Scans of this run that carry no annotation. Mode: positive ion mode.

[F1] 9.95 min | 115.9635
[74.9393, 24]|[82.9966, 37]|[88.9968, 29]|[91.9982, 10]|[92.9990, 100]|[93.0885, 9]|[101.0047, 30]|[102.0038, 47]|[104.0054, 30]|[105.0108, 12]|[105.9436, 13]|[115.9635, 37]

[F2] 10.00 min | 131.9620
[109.0118, 9]|[117.9374, 3]|[121.9660, 100]|[123.9174, 2]|[123.9639, 5]|[131.9583, 17]

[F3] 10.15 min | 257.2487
[85.0133, 10]|[87.0458, 7]|[89.0265, 7]|[89.0586, 16]|[97.0599, 7]|[97.0995, 9]|[105.9624, 7]|[111.0870, 11]|[115.0765, 8]|[121.0759, 8]|[123.1214, 9]|[131.1044, 9]|[135.1161, 10]|[157.9361, 8]|[173.9800, 7]|[177.1629, 11]|[183.0150, 11]|[197.1048, 7]|[202.0148, 17]|[216.9655, 7]|[221.8489, 7]|[257.2493, 100]

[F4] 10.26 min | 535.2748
[83.0850, 6]|[239.1621, 10]|[272.9199, 7]|[295.1680, 9]|[388.1624, 6]|[406.2128, 7]|[417.1661, 6]|[421.2422, 8]|[432.2076, 9]|[433.2127, 26]|[435.2610, 19]|[445.2088, 7]|[447.2194, 11]|[448.2724, 7]|[463.3043, 7]|[488.8829, 6]|[507.2505, 9]|[507.2859, 12]|[508.2768, 7]|[513.9611, 9]|[518.2855, 6]|[535.2748, 100]

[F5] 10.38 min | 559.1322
[124.9369, 7]|[209.8274, 5]|[264.8604, 8]|[267.0034, 7]|[297.0311, 9]|[299.0822, 6]|[321.2110, 7]|[358.0768, 6]|[367.1448, 5]|[374.0891, 5]|[403.8595, 4]|[447.0919, 6]|[480.8121, 5]|[493.1266, 5]|[495.8626, 5]|[520.7196, 5]|[525.2144, 5]|[559.1313, 100]

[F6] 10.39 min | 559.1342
[200.9454, 2]|[205.0423, 2]|[235.1963, 2]|[258.0514, 3]|[287.0946, 2]|[290.9387, 3]|[298.0891, 2]|[331.0923, 2]|[362.1214, 2]|[371.0907, 3]|[371.1696, 2]|[372.1058, 3]|[373.1065, 2]|[374.0969, 2]|[430.8041, 2]|[457.0102, 2]|[492.1344, 4]|[498.0916, 2]|[501.8168, 3]|[503.4758, 3]|[557.2597, 2]|[559.1328, 100]

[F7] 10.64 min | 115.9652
[74.9401, 45]|[74.9884, 33]|[83.9959, 30]|[92.0003, 59]|[93.0002, 100]|[94.0006, 43]|[95.0059, 27]|[101.0049, 53]|[102.9425, 19]|[105.0140, 35]|[110.9401, 17]|[115.9642, 66]

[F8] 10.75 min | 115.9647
[82.9971, 27]|[88.9917, 29]|[92.0005, 100]|[92.9487, 32]|[92.9997, 33]|[101.0033, 89]|[102.0042, 23]|[102.9432, 18]|[104.0110, 64]|[115.9645, 53]

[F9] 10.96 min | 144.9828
[103.9567, 1]|[121.9661, 100]|[122.9695, 2]|[123.9657, 9]|[131.9623, 29]|[132.9635, 1]|[133.9598, 3]|[144.9827, 53]

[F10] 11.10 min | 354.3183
[131.0960, 10]|[147.0854, 10]|[199.9445, 8]|[216.0001, 9]|[217.0055, 8]|[233.9740, 8]|[243.0074, 8]|[244.8522, 8]|[257.1352, 11]|[271.0948, 7]|[272.2522, 11]|[306.9618, 9]|[313.2956, 22]|[323.1451, 8]|[323.1890, 8]|[327.1122, 8]|[330.1972, 7]|[331.3067, 100]|[332.3082, 13]|[333.3096, 16]|[347.6675, 8]|[354.3236, 52]

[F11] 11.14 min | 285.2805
[85.1016, 15]|[99.0443, 11]|[123.1099, 7]|[134.9245, 8]|[137.0478, 10]|[149.1347, 7]|[155.0723, 7]|[167.8999, 7]|[173.1591, 8]|[174.0417, 11]|[181.1567, 7]|[187.1644, 11]|[205.1837, 8]|[214.1947, 10]|[223.2118, 11]|[224.0868, 10]|[234.2173, 10]|[243.8855, 11]|[263.8954, 8]|[266.1069, 8]|[270.9818, 9]|[285.2809, 100]

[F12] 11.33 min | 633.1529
[83.0595, 2]|[210.0090, 1]|[225.0457, 2]|[225.0657, 2]|[225.0998, 2]|[227.0371, 2]|[261.0174, 2]|[269.8653, 2]|[288.0096, 3]|[299.0647, 1]|[373.0966, 3]|[374.1077, 1]|[376.1083, 1]|[420.2835, 1]|[431.3810, 2]|[434.1009, 1]|[460.6706, 2]|[526.6292, 1]|[593.7245, 2]|[630.6788, 1]|[631.3196, 2]|[633.1532, 100]

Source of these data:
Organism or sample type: Citrus sinensis
Acquired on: maXis 4G
Preparation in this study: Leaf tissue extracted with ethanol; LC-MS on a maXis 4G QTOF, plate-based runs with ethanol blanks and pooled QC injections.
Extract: ethanol
Strain: Valencia orange
Material: leaf
Data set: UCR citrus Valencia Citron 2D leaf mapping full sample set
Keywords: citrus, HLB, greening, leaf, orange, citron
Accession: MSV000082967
